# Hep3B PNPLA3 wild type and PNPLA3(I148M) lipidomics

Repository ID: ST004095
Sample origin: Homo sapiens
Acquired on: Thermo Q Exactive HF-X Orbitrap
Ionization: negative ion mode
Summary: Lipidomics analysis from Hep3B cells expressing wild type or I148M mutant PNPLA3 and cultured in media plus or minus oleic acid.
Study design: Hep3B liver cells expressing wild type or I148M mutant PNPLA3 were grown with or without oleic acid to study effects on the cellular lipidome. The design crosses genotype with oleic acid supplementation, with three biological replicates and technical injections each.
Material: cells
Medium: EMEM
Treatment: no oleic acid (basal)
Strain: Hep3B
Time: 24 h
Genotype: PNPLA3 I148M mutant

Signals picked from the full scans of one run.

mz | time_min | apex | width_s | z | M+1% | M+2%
810.5310 | 9.30 | 5.5e5 | 12 | 1 | 52 | 19
898.5607 | 9.32 | 4.7e5 | 11 | 1 | 58 | -
1054.6535 | 9.35 | 3.3e5 | 8 | 1 | 59 | 22
881.5190 | 9.42 | 7.6e6 | 5 | 1 | 55 | 17
760.4921 | 9.42 | 3.4e6 | 8 | 1 | 46 | 14
771.5187 | 9.42 | 1.1e6 | 25 | 1 | 57 | -
836.5455 | 9.44 | 4.7e5 | 15 | - | - | -
748.5143 | 9.48 | 7.4e6 | 23 | 1 | 45 | 12
798.5297 | 9.51 | 3.8e6 | 13 | 1 | 48 | 13
660.4613 | 9.51 | 4.0e5 | 9 | 1 | 43 | -
907.5346 | 9.53 | 2.5e6 | 9 | 1 | 55 | 18
806.4983 | 9.60 | 4.0e6 | 8 | 1 | 58 | 18
564.4034 | 9.60 | 1.2e6 | 7 | 1 | 33 | 7
710.4771 | 9.62 | 2.1e6 | 7 | 1 | 45 | 11
869.5191 | 9.62 | 3.2e5 | 5 | 1 | 58 | -
874.5610 | 9.66 | 4.7e5 | 14 | 1 | 63 | 19
795.5196 | 9.66 | 3.4e5 | 7 | 1 | 57 | -
686.4769 | 9.68 | 9.1e5 | 8 | 1 | 41 | -
774.5295 | 9.71 | 6.5e6 | 28 | 1 | 48 | 12
833.5182 | 9.71 | 1.7e6 | 11 | - | - | -
832.5141 | 9.72 | 1.7e6 | 9 | - | - | -
857.5190 | 9.77 | 3.7e7 | 5 | 1 | 49 | 16
925.5069 | 9.77 | 1.0e6 | 6 | 1 | 56 | 21
1084.6641 | 9.77 | 4.4e5 | 9 | 1 | 68 | 27
1271.7476 | 9.78 | 1.8e6 | 9 | 1 | 67 | 33
759.5191 | 9.78 | 6.1e5 | 12 | 1 | 48 | 14
786.5049 | 9.78 | 3.6e5 | 11 | 1 | 60 | 28
673.5279 | 9.80 | 4.1e5 | 12 | 1 | 50 | -
736.4925 | 9.81 | 7.5e6 | 8 | 1 | 45 | 12
733.5506 | 9.81 | 6.9e6 | 12 | 1 | 43 | 10
726.6453 | 9.81 | 4.3e5 | 13 | - | - | -
797.5349 | 9.83 | 3.9e5 | 14 | - | - | -
883.5347 | 9.86 | 2.9e7 | 9 | 1 | 53 | 16
951.5219 | 9.86 | 1.1e6 | 9 | 1 | 53 | -
821.5349 | 9.86 | 9.9e5 | 12 | 1 | 63 | 16
900.5764 | 9.86 | 3.4e5 | 14 | 1 | 52 | -
1019.5094 | 9.87 | 3.3e5 | 9 | 1 | 55 | -
834.5231 | 9.95 | 6.7e5 | 9 | - | - | -
782.4983 | 9.96 | 5.3e6 | 8 | 1 | 45 | 12
732.4827 | 9.96 | 4.6e6 | 11 | 1 | 44 | 11
909.5504 | 9.96 | 5.8e5 | 10 | 1 | 55 | 18
836.5450 | 9.96 | 4.2e5 | 13 | 1 | 47 | 15
719.4874 | 9.98 | 1.3e6 | 9 | 1 | 43 | -
859.5347 | 9.99 | 9.8e5 | 10 | 1 | 54 | 22
712.4927 | 10.02 | 1.8e6 | 7 | 1 | 45 | 14
736.5179 | 10.04 | 2.1e6 | 11 | 1 | 45 | 12
745.5034 | 10.04 | 6.9e5 | 12 | 1 | 48 | -
808.5139 | 10.07 | 2.6e6 | 10 | 1 | 48 | 15
862.5608 | 10.08 | 3.3e5 | 11 | 1 | 58 | -
892.5326 | 10.11 | 1.2e6 | 12 | 1 | 50 | 17
769.5030 | 10.11 | 4.1e5 | 7 | 1 | 56 | -
960.5198 | 10.11 | 3.4e5 | 12 | - | - | -
824.5454 | 10.13 | 3.8e7 | 12 | 1 | 51 | 15
758.4982 | 10.14 | 2.6e6 | 12 | 1 | 48 | 11
1022.6617 | 10.16 | 4.9e5 | 9 | 1 | 60 | 22
1068.6688 | 10.17 | 6.3e6 | 9 | 1 | 59 | 24
1136.6562 | 10.17 | 4.0e5 | 6 | 1 | 55 | -
762.5334 | 10.20 | 3.0e6 | 10 | 1 | 50 | -
721.5034 | 10.20 | 7.7e5 | 6 | 1 | 44 | 13
850.5607 | 10.23 | 9.2e6 | 13 | 1 | 50 | 17
895.5344 | 10.23 | 6.2e5 | 6 | 1 | 66 | -
784.5137 | 10.26 | 6.9e5 | 12 | - | - | -
736.4928 | 10.27 | 2.6e7 | 7 | 1 | 45 | 12
828.5632 | 10.27 | 2.1e6 | 6 | 1 | 45 | 15
821.5345 | 10.29 | 2.7e6 | 8 | 1 | 57 | 19
804.4799 | 10.29 | 8.2e5 | 7 | 1 | 53 | -
847.5484 | 10.31 | 8.2e5 | 11 | 1 | 56 | 21
812.5458 | 10.33 | 1.5e6 | 12 | 1 | 45 | -
800.5453 | 10.35 | 4.6e6 | 28 | 1 | 48 | 15
771.5189 | 10.35 | 5.0e5 | 12 | 1 | 51 | -
859.5347 | 10.37 | 4.9e6 | 6 | 1 | 52 | 13
762.5069 | 10.38 | 2.7e7 | 8 | 1 | 47 | 13
747.5184 | 10.38 | 5.0e6 | 12 | - | - | -
729.6158 | 10.39 | 7.0e6 | 14 | 1 | 52 | 15
830.4943 | 10.39 | 8.0e5 | 9 | 1 | 50 | -
798.6063 | 10.41 | 4.6e6 | 15 | 1 | 26 | -
747.6102 | 10.41 | 7.7e5 | 13 | 1 | 26 | -
726.6444 | 10.41 | 5.3e5 | 34 | - | - | -
719.5868 | 10.41 | 4.8e5 | 14 | 1 | 51 | 42
820.5140 | 10.42 | 9.2e5 | 10 | - | - | -
843.5928 | 10.42 | 5.6e5 | 12 | 1 | 66 | 24
883.5346 | 10.44 | 9.7e6 | 6 | 1 | 54 | -
554.4789 | 10.44 | 1.2e6 | 8 | 1 | 36 | 10
622.4665 | 10.45 | 1.3e6 | 8 | 1 | 40 | 11
773.5343 | 10.47 | 1.1e7 | 14 | - | - | -
797.6030 | 10.47 | 8.8e6 | 15 | - | - | -
724.4931 | 10.47 | 8.6e5 | 8 | 1 | 44 | 15
838.5611 | 10.48 | 1.3e6 | 16 | 1 | 55 | 17
712.4928 | 10.48 | 1.2e6 | 8 | 1 | 40 | -
700.4928 | 10.48 | 6.6e5 | 8 | 1 | 39 | -
909.5513 | 10.48 | 5.6e5 | 10 | 1 | 46 | 17
841.5225 | 10.48 | 3.5e5 | 10 | 1 | 56 | 21
753.5426 | 10.50 | 1.1e6 | 8 | 1 | 43 | 14
383.3531 | 10.50 | 3.7e5 | 7 | 1 | 28 | -
762.5320 | 10.51 | 1.3e6 | 8 | 1 | 51 | -
774.5344 | 10.54 | 6.9e6 | 20 | - | - | -
788.5460 | 10.54 | 3.1e6 | 22 | 1 | 47 | -
777.6341 | 10.54 | 2.3e6 | 14 | 1 | 46 | 13
709.6470 | 10.56 | 2.1e6 | 16 | 1 | 46 | 12
784.5139 | 10.57 | 2.7e6 | 9 | 1 | 50 | 13
871.5347 | 10.59 | 6.3e6 | 6 | 1 | 55 | 16
750.5062 | 10.59 | 2.9e6 | 7 | 1 | 58 | 14
746.4983 | 10.59 | 1.2e6 | 11 | - | - | -
897.5504 | 10.60 | 1.1e6 | 7 | 1 | 53 | 19
725.6421 | 10.62 | 8.5e5 | 50 | - | - | -
747.5665 | 10.63 | 1.0e8 | 9 | 1 | 46 | 12
687.5437 | 10.63 | 7.4e6 | 9 | 1 | 40 | 9
815.5549 | 10.63 | 2.8e6 | 11 | 1 | 49 | 17
1450.1328 | 10.63 | 2.2e6 | 7 | 1 | 93 | 43
808.5120 | 10.63 | 1.9e6 | 8 | 1 | 46 | -
797.6029 | 10.65 | 5.7e6 | 12 | 1 | 53 | 14
877.5243 | 10.65 | 4.0e5 | 11 | - | - | -
1518.1203 | 10.65 | 3.9e5 | 7 | 1 | 84 | 51
741.6475 | 10.65 | 3.7e5 | 6 | - | - | -
740.5473 | 10.66 | 1.6e7 | 6 | 1 | 43 | 11
739.5418 | 10.66 | 1.1e6 | 6 | - | - | -
1443.1129 | 10.66 | 5.1e5 | 6 | 1 | 87 | 37
810.5285 | 10.67 | 1.2e6 | 9 | 1 | 45 | -
580.4947 | 10.69 | 3.3e6 | 9 | 1 | 40 | 9
814.5602 | 10.69 | 1.1e6 | 12 | - | - | -
648.4824 | 10.73 | 2.6e6 | 10 | 1 | 39 | 8
777.6339 | 10.73 | 1.2e6 | 5 | 1 | 38 | 10
918.5486 | 10.73 | 5.7e5 | 10 | - | - | -
850.5608 | 10.75 | 1.9e7 | 11 | 1 | 53 | -
473.2825 | 10.75 | 3.7e5 | 15 | - | - | -
659.5136 | 10.78 | 1.9e6 | 4 | 1 | 40 | 10
710.6500 | 10.78 | 4.8e5 | 12 | - | - | -
729.6158 | 10.80 | 5.7e6 | 17 | 1 | 51 | 14
773.5343 | 10.80 | 3.4e6 | 7 | - | - | -
745.6106 | 10.80 | 2.4e6 | 10 | - | - | -
796.5141 | 10.80 | 5.7e5 | 10 | 1 | 46 | -
365.3424 | 10.80 | 4.5e5 | 4 | 1 | 28 | -
248.9602 | 10.81 | 6.3e6 | 9 | 1 | 5 | 1
782.6382 | 10.81 | 5.4e6 | 13 | 1 | 43 | 11
799.5498 | 10.81 | 3.7e6 | 6 | - | - | -
738.5086 | 10.81 | 1.1e6 | 7 | 1 | 42 | -
733.5029 | 10.81 | 6.1e5 | 7 | 1 | 40 | 14
563.2279 | 10.81 | 4.9e5 | 6 | 1 | 32 | 39
311.1685 | 10.81 | 3.2e5 | 8 | - | - | -
726.5085 | 10.82 | 1.4e6 | 5 | 1 | 43 | 11
761.5320 | 10.82 | 4.4e5 | 6 | - | - | -
560.2280 | 10.82 | 3.9e5 | 6 | - | - | -
746.6111 | 10.84 | 1.8e6 | 11 | 1 | 34 | 7
561.2277 | 10.84 | 4.1e5 | 6 | - | - | -
505.3506 | 10.84 | 4.1e5 | 8 | 1 | 30 | -
759.5188 | 10.84 | 3.9e5 | 7 | 1 | 64 | -
744.5639 | 10.85 | 5.3e6 | 4 | 1 | 50 | 10
698.5577 | 10.85 | 8.1e5 | 5 | 1 | 41 | 10
818.5177 | 10.85 | 6.9e5 | 13 | 1 | 45 | -
762.5934 | 10.85 | 5.4e5 | 12 | 1 | 46 | -
719.5864 | 10.85 | 3.9e5 | 10 | 1 | 58 | 35
762.4267 | 10.85 | 3.5e5 | 10 | - | - | -
750.5297 | 10.87 | 2.3e7 | 14 | 1 | 43 | 12
876.5763 | 10.87 | 4.3e6 | 13 | 1 | 52 | 18
812.5506 | 10.87 | 1.6e6 | 5 | 1 | 52 | -
1468.0366 | 10.87 | 3.9e5 | 8 | 1 | 90 | 53
859.5345 | 10.88 | 1.2e6 | 7 | 1 | 52 | -
235.9257 | 10.88 | 8.3e5 | 6 | - | - | -
231.9313 | 10.88 | 7.8e5 | 5 | - | - | -
830.4956 | 10.91 | 1.1e6 | 10 | 1 | 49 | 14
762.5082 | 10.93 | 4.8e7 | 11 | 1 | 47 | 13
1494.0539 | 10.96 | 7.8e5 | 6 | 1 | 87 | 45
773.5817 | 10.97 | 2.7e6 | 8 | 1 | 51 | 13
838.5607 | 10.97 | 9.4e5 | 10 | 1 | 65 | -
1482.0729 | 10.97 | 5.2e5 | 7 | 1 | 77 | 45
776.4782 | 10.99 | 6.5e5 | 6 | - | - | -
856.5116 | 10.99 | 5.0e5 | 10 | 1 | 67 | -
776.5453 | 11.02 | 1.2e8 | 19 | 1 | 45 | 12
788.5236 | 11.02 | 3.1e7 | 9 | 1 | 50 | 14
716.5226 | 11.02 | 3.0e6 | 24 | 1 | 44 | 11
1508.0904 | 11.02 | 2.2e6 | 14 | 1 | 76 | 42
844.5322 | 11.02 | 2.1e6 | 19 | 1 | 54 | 19
1520.0689 | 11.02 | 1.0e6 | 7 | 1 | 80 | 44
909.5497 | 11.05 | 8.3e6 | 6 | 1 | 56 | 21
720.4987 | 11.06 | 9.5e5 | 7 | 1 | 47 | 11
776.6112 | 11.06 | 8.0e5 | 15 | 1 | 46 | -
840.5746 | 11.06 | 5.4e5 | 11 | 1 | 45 | -
776.1548 | 11.06 | 3.7e5 | 5 | 2 | 86 | -
1534.1049 | 11.07 | 8.2e5 | 11 | 1 | 90 | -
826.5610 | 11.10 | 9.2e7 | 11 | 1 | 51 | 15
1558.1064 | 11.10 | 2.1e6 | 11 | 1 | 100 | 49
1608.1204 | 11.10 | 9.9e5 | 8 | 1 | 97 | 66
1585.1252 | 11.10 | 9.2e5 | 11 | - | - | -
746.5154 | 11.10 | 6.1e5 | 8 | - | - | -
894.5479 | 11.12 | 1.5e6 | 11 | 1 | 50 | 17
767.5437 | 11.13 | 8.3e5 | 9 | - | - | -
1584.1219 | 11.15 | 8.9e5 | 12 | - | - | -
1586.1261 | 11.16 | 4.5e5 | 13 | 1 | 35 | -
688.4925 | 11.18 | 1.1e7 | 9 | 1 | 43 | 10
861.5499 | 11.19 | 6.3e6 | 10 | 1 | 51 | -
873.5494 | 11.19 | 5.3e5 | 10 | 1 | 51 | -
776.4783 | 11.19 | 4.9e5 | 10 | - | - | -
792.5550 | 11.19 | 4.1e5 | 9 | - | - | -
787.5506 | 11.22 | 5.1e5 | 12 | - | - | -
852.5762 | 11.24 | 2.1e7 | 14 | 1 | 53 | 15
1566.0745 | 11.24 | 4.5e5 | 6 | 1 | 84 | 46
920.5647 | 11.24 | 3.6e5 | 14 | - | - | -
834.5295 | 11.25 | 2.3e7 | 9 | 1 | 51 | 16
863.5568 | 11.25 | 9.8e5 | 11 | - | - | -
248.9602 | 11.25 | 3.7e5 | 10 | - | - | -
714.5084 | 11.26 | 1.2e7 | 10 | 1 | 45 | -
750.5852 | 11.26 | 1.8e6 | 10 | 1 | 28 | -
569.4977 | 11.26 | 4.8e5 | 8 | - | - | -
856.5115 | 11.26 | 3.8e5 | 9 | 1 | 63 | -
840.5520 | 11.28 | 7.8e5 | 7 | 1 | 56 | 18
1520.0700 | 11.28 | 5.1e5 | 9 | 1 | 85 | -
1470.0524 | 11.29 | 8.6e5 | 8 | 1 | 96 | 57
738.8722 | 11.29 | 3.4e5 | 8 | - | - | -
738.5086 | 11.31 | 1.1e8 | 8 | 1 | 47 | 12
749.5815 | 11.31 | 3.9e6 | 10 | - | - | -
806.4961 | 11.31 | 1.5e6 | 7 | 1 | 55 | 15
568.4944 | 11.31 | 1.4e6 | 7 | - | - | -
1478.0225 | 11.31 | 7.9e5 | 6 | 1 | 115 | 57
868.4657 | 11.31 | 3.3e5 | 7 | - | - | -
1496.0682 | 11.32 | 1.3e6 | 7 | 1 | 108 | 43
1504.0379 | 11.32 | 7.7e5 | 5 | 1 | 91 | 41
636.4827 | 11.32 | 5.5e5 | 7 | 1 | 31 | -
1546.0861 | 11.32 | 3.9e5 | 8 | 1 | 118 | -
760.5139 | 11.35 | 1.3e7 | 15 | 1 | 42 | 12
802.5608 | 11.37 | 6.3e7 | 17 | 1 | 47 | 14
721.5030 | 11.37 | 2.2e6 | 7 | 1 | 47 | 18
1625.0612 | 11.37 | 4.8e5 | 7 | 1 | 116 | 51
214.5082 | 11.38 | 5.9e5 | 27 | - | - | -
885.0806 | 11.38 | 4.2e5 | 8 | 3 | 128 | -
221.3936 | 11.38 | 3.5e5 | 7 | - | - | -
953.5374 | 11.40 | 1.7e6 | 7 | 1 | 53 | 20
1651.0802 | 11.40 | 1.6e6 | 6 | 1 | 125 | 85
1772.1063 | 11.40 | 1.6e6 | 4 | 1 | 119 | 70
1643.1120 | 11.40 | 1.6e6 | 6 | 1 | 111 | 59
214.5115 | 11.40 | 4.9e5 | 15 | - | - | -
885.5503 | 11.41 | 2.1e8 | 6 | 1 | 53 | 16
231.9313 | 11.41 | 2.8e6 | 8 | - | - | -
1522.0845 | 11.41 | 1.0e6 | 11 | 1 | 115 | 61
877.9215 | 11.41 | 5.5e5 | 6 | - | - | -
893.2791 | 11.41 | 5.2e5 | 6 | - | - | -
1617.0935 | 11.41 | 5.1e5 | 9 | 1 | 87 | 44
221.3871 | 11.41 | 4.4e5 | 6 | - | - | -
1634.0726 | 11.41 | 3.8e5 | 3 | 1 | 91 | -
764.1454 | 11.41 | 3.5e5 | 8 | - | - | -
762.6006 | 11.41 | 3.2e5 | 7 | - | - | -
764.5239 | 11.42 | 9.7e7 | 10 | 1 | 47 | 13
1530.0534 | 11.42 | 8.8e5 | 7 | 1 | 77 | 43
1669.1275 | 11.42 | 4.6e5 | 7 | 1 | 113 | -
747.5189 | 11.44 | 1.4e7 | 10 | 1 | 45 | 12
832.5111 | 11.44 | 1.2e6 | 12 | 1 | 54 | -
764.9060 | 11.44 | 3.5e5 | 11 | - | - | -
235.9258 | 11.47 | 1.3e6 | 4 | - | - | -
848.5445 | 11.47 | 6.3e5 | 14 | - | - | -
1548.0981 | 11.47 | 3.5e5 | 11 | 1 | 94 | -
911.5658 | 11.48 | 3.1e6 | 7 | 1 | 58 | 19
787.5326 | 11.48 | 1.6e6 | 13 | 1 | 33 | 10
870.5483 | 11.48 | 1.2e6 | 13 | 1 | 47 | 16
1561.1237 | 11.48 | 4.7e5 | 17 | - | - | -
790.5381 | 11.51 | 5.0e6 | 8 | 1 | 54 | 16
714.5084 | 11.54 | 2.2e7 | 8 | 1 | 46 | 11
761.5793 | 11.54 | 1.6e6 | 13 | 1 | 44 | 12
782.4958 | 11.54 | 6.6e5 | 12 | 1 | 46 | 15
814.5598 | 11.57 | 5.9e5 | 12 | 1 | 48 | -
861.5500 | 11.59 | 1.4e6 | 8 | 1 | 54 | -
773.5341 | 11.60 | 1.5e6 | 19 | 1 | 60 | -
810.5295 | 11.63 | 2.8e7 | 9 | 1 | 49 | 14
832.5103 | 11.63 | 7.9e5 | 8 | 1 | 50 | -
740.5242 | 11.65 | 3.1e7 | 9 | 1 | 45 | 12
808.5114 | 11.66 | 9.0e5 | 8 | 1 | 39 | -
864.5768 | 11.66 | 5.1e5 | 12 | - | - | -
746.5137 | 11.69 | 3.5e6 | 7 | - | - | -
836.5447 | 11.70 | 7.9e6 | 9 | 1 | 50 | 15
726.5085 | 11.70 | 3.7e5 | 8 | 1 | 52 | -
764.5477 | 11.73 | 5.7e6 | 10 | 1 | 42 | 12
840.5769 | 11.73 | 8.0e5 | 13 | 1 | 54 | -
797.5358 | 11.75 | 8.0e5 | 7 | 1 | 47 | -
772.5294 | 11.76 | 1.3e6 | 10 | - | - | -
865.5915 | 11.77 | 1.2e6 | 11 | - | - | -
873.5499 | 11.77 | 1.1e6 | 6 | 1 | 49 | -
797.6048 | 11.79 | 4.1e7 | 12 | 1 | 47 | 12
752.5239 | 11.79 | 1.5e6 | 11 | 1 | 49 | 16
737.5831 | 11.79 | 9.1e5 | 11 | 1 | 48 | 12
796.5986 | 11.81 | 2.5e6 | 11 | - | - | -
786.5297 | 11.82 | 6.4e6 | 11 | 1 | 48 | 14
878.5919 | 11.82 | 1.6e6 | 15 | 1 | 57 | 19
831.5859 | 11.82 | 8.6e5 | 15 | - | - | -
824.5452 | 11.82 | 7.9e5 | 15 | 1 | 57 | -
1581.1821 | 11.82 | 3.3e5 | 9 | 1 | 83 | 50
828.5765 | 11.83 | 2.9e7 | 14 | 1 | 50 | 14
896.5636 | 11.83 | 7.9e5 | 13 | 1 | 52 | 19
1096.7000 | 11.86 | 7.4e5 | 9 | 1 | 69 | 19
790.5617 | 11.88 | 2.6e7 | 15 | 1 | 48 | 13
852.5762 | 11.88 | 7.0e6 | 13 | 1 | 54 | -
858.5494 | 11.89 | 7.5e5 | 14 | 1 | 53 | 15
709.5522 | 11.92 | 3.4e6 | 8 | 1 | 41 | 11
854.5913 | 11.94 | 8.6e6 | 18 | 1 | 52 | 14
817.5804 | 11.95 | 3.3e6 | 20 | 1 | 30 | -
775.5504 | 11.95 | 2.7e6 | 12 | - | - | -
801.5659 | 11.95 | 8.3e5 | 12 | - | - | -
849.5497 | 11.95 | 4.1e5 | 12 | - | - | -
740.5242 | 11.96 | 8.7e6 | 10 | 1 | 46 | 13
816.5769 | 11.99 | 6.7e6 | 21 | - | - | -
764.5239 | 12.01 | 3.7e7 | 9 | 1 | 47 | -
887.5658 | 12.01 | 1.3e7 | 6 | 1 | 54 | 18
702.5084 | 12.01 | 3.7e6 | 10 | 1 | 44 | 11
832.5113 | 12.01 | 1.1e6 | 8 | 1 | 50 | -
955.5530 | 12.01 | 3.6e5 | 6 | 1 | 42 | -
911.5659 | 12.04 | 1.9e6 | 6 | 1 | 52 | 22
766.5377 | 12.05 | 1.2e7 | 10 | 1 | 42 | 12
866.5924 | 12.07 | 7.1e5 | 16 | - | - | -
840.5764 | 12.09 | 2.3e6 | 15 | 1 | 54 | -
728.5242 | 12.11 | 6.5e6 | 10 | 1 | 46 | 13
722.5136 | 12.11 | 4.6e6 | 7 | 1 | 45 | 11
867.5957 | 12.12 | 4.3e5 | 16 | 1 | 28 | -
582.5104 | 12.15 | 2.4e7 | 7 | 1 | 40 | 8
778.5386 | 12.15 | 2.7e6 | 10 | 1 | 49 | 12
572.4816 | 12.15 | 1.2e6 | 8 | 1 | 39 | 34
599.5007 | 12.15 | 9.4e5 | 8 | 1 | 35 | 10
757.6470 | 12.15 | 3.9e5 | 9 | 1 | 56 | -
752.5241 | 12.17 | 1.8e7 | 7 | 1 | 48 | 13
650.4979 | 12.17 | 1.3e7 | 8 | 1 | 39 | 9
536.5047 | 12.17 | 2.1e6 | 7 | 1 | 40 | 8
820.5114 | 12.17 | 7.2e5 | 7 | 1 | 45 | 12
748.5292 | 12.20 | 3.6e6 | 10 | 1 | 50 | -
862.5590 | 12.21 | 5.6e5 | 10 | 1 | 53 | 19
800.5461 | 12.23 | 3.3e5 | 21 | - | - | -
899.5660 | 12.24 | 1.4e6 | 6 | 1 | 52 | 24
812.5454 | 12.25 | 1.5e7 | 11 | 1 | 49 | 13
774.5295 | 12.25 | 3.4e6 | 13 | 1 | 44 | -
813.5973 | 12.25 | 1.6e6 | 30 | 1 | 50 | 16
793.6290 | 12.25 | 7.6e5 | 31 | - | - | -
761.5356 | 12.25 | 3.9e5 | 12 | - | - | -
836.5445 | 12.27 | 2.0e6 | 10 | 1 | 47 | 23
248.9602 | 12.34 | 2.5e6 | 18 | - | - | -
842.5928 | 12.36 | 1.3e6 | 18 | - | - | -
728.5244 | 12.40 | 2.3e6 | 7 | 1 | 43 | -
754.5398 | 12.40 | 7.4e5 | 10 | 1 | 49 | -
838.5977 | 12.42 | 3.7e5 | 14 | 1 | 53 | -
794.6325 | 12.43 | 3.4e5 | 34 | - | - | -
767.5436 | 12.45 | 2.2e6 | 16 | - | - | -
843.5942 | 12.45 | 9.1e5 | 17 | 1 | 39 | 7
913.5816 | 12.46 | 3.6e6 | 6 | 1 | 56 | 17
676.5137 | 12.46 | 9.1e5 | 6 | 1 | 41 | 10
904.6074 | 12.46 | 8.6e5 | 8 | 1 | 65 | -
715.5747 | 12.46 | 6.1e5 | 9 | 1 | 47 | 9
775.5980 | 12.48 | 1.1e7 | 9 | 1 | 48 | 13
608.5261 | 12.48 | 1.2e6 | 7 | 1 | 40 | -
878.5921 | 12.49 | 6.6e6 | 8 | 1 | 56 | -
740.5244 | 12.49 | 3.2e6 | 8 | 1 | 50 | -
778.6281 | 12.51 | 5.2e5 | 4 | - | - | -
880.6067 | 12.52 | 5.7e6 | 9 | 1 | 51 | 16
846.5485 | 12.52 | 2.0e6 | 7 | 1 | 43 | 19
718.5398 | 12.52 | 1.8e6 | 8 | 1 | 45 | 12
1512.1212 | 12.52 | 8.7e5 | 5 | 1 | 88 | 36
794.5638 | 12.52 | 4.1e5 | 6 | - | - | -
778.5611 | 12.54 | 7.5e7 | 8 | 1 | 47 | 13
887.5658 | 12.54 | 8.0e6 | 6 | 1 | 53 | 17
1538.1368 | 12.57 | 2.6e6 | 8 | 1 | 95 | 50
816.5533 | 12.57 | 1.7e6 | 5 | 1 | 57 | -
793.5572 | 12.57 | 1.5e6 | 16 | - | - | -
906.6228 | 12.57 | 9.6e5 | 11 | 1 | 60 | 23
766.5401 | 12.58 | 4.3e6 | 17 | - | - | -
768.5471 | 12.58 | 6.8e5 | 15 | - | - | -
804.5061 | 12.60 | 1.2e6 | 13 | 1 | 42 | -
794.5489 | 12.60 | 6.5e5 | 12 | - | - | -
1564.1525 | 12.61 | 6.6e6 | 11 | 1 | 98 | 53
812.2820 | 12.61 | 3.3e5 | 5 | - | - | -
798.9578 | 12.61 | 3.2e5 | 15 | - | - | -
859.5308 | 12.61 | 3.2e5 | 7 | - | - | -
804.5767 | 12.62 | 2.4e8 | 14 | 1 | 49 | 14
790.5400 | 12.62 | 3.8e7 | 8 | 1 | 50 | 16
745.5585 | 12.62 | 2.5e6 | 13 | 1 | 27 | -
1550.1169 | 12.62 | 1.6e6 | 7 | 1 | 90 | 51
804.1438 | 12.62 | 7.7e5 | 6 | 1 | 44 | -
797.9689 | 12.62 | 6.5e5 | 13 | - | - | -
811.2677 | 12.62 | 6.1e5 | 14 | - | - | -
806.0027 | 12.62 | 4.4e5 | 7 | 1 | 39 | -
1632.1387 | 12.64 | 5.0e5 | 12 | 1 | 87 | -
201.1495 | 12.64 | 4.0e5 | 13 | - | - | -
795.5545 | 12.64 | 3.6e5 | 13 | 1 | 61 | -
872.5636 | 12.65 | 4.5e6 | 17 | 1 | 51 | -
1590.1675 | 12.65 | 2.2e6 | 13 | - | - | -
804.6907 | 12.65 | 5.9e5 | 14 | - | - | -
858.5281 | 12.65 | 4.8e5 | 10 | - | - | -
201.1435 | 12.65 | 4.6e5 | 14 | - | - | -
934.5359 | 12.68 | 8.1e5 | 18 | 1 | 35 | -
939.5961 | 12.68 | 4.2e5 | 5 | 1 | 50 | -
1591.1712 | 12.70 | 2.2e6 | 13 | 1 | 54 | 19
690.5078 | 12.70 | 1.0e6 | 7 | 1 | 49 | 13
937.6118 | 12.70 | 3.9e5 | 6 | 1 | 59 | -
821.5686 | 12.70 | 3.8e5 | 18 | - | - | -
830.5922 | 12.73 | 5.2e7 | 19 | 1 | 51 | 15
838.5603 | 12.73 | 2.5e6 | 10 | 1 | 52 | 18
805.0184 | 12.73 | 3.4e5 | 10 | - | - | -
770.5720 | 12.74 | 1.1e6 | 19 | 1 | 52 | -
863.5661 | 12.77 | 3.1e6 | 8 | 1 | 54 | -
818.5712 | 12.77 | 1.6e6 | 10 | 1 | 58 | 20
898.5802 | 12.77 | 1.2e6 | 18 | 1 | 59 | -
1616.1819 | 12.77 | 4.1e5 | 18 | 1 | 78 | -
584.5264 | 12.77 | 3.9e5 | 7 | 1 | 42 | -
830.5008 | 12.77 | 3.7e5 | 16 | 1 | 56 | -
801.6142 | 12.79 | 9.3e5 | 14 | 1 | 54 | 18
1476.1005 | 12.80 | 1.1e6 | 9 | 1 | 106 | 51
748.5292 | 12.80 | 9.1e5 | 9 | - | - | -
716.5242 | 12.81 | 5.0e7 | 9 | 1 | 44 | 11
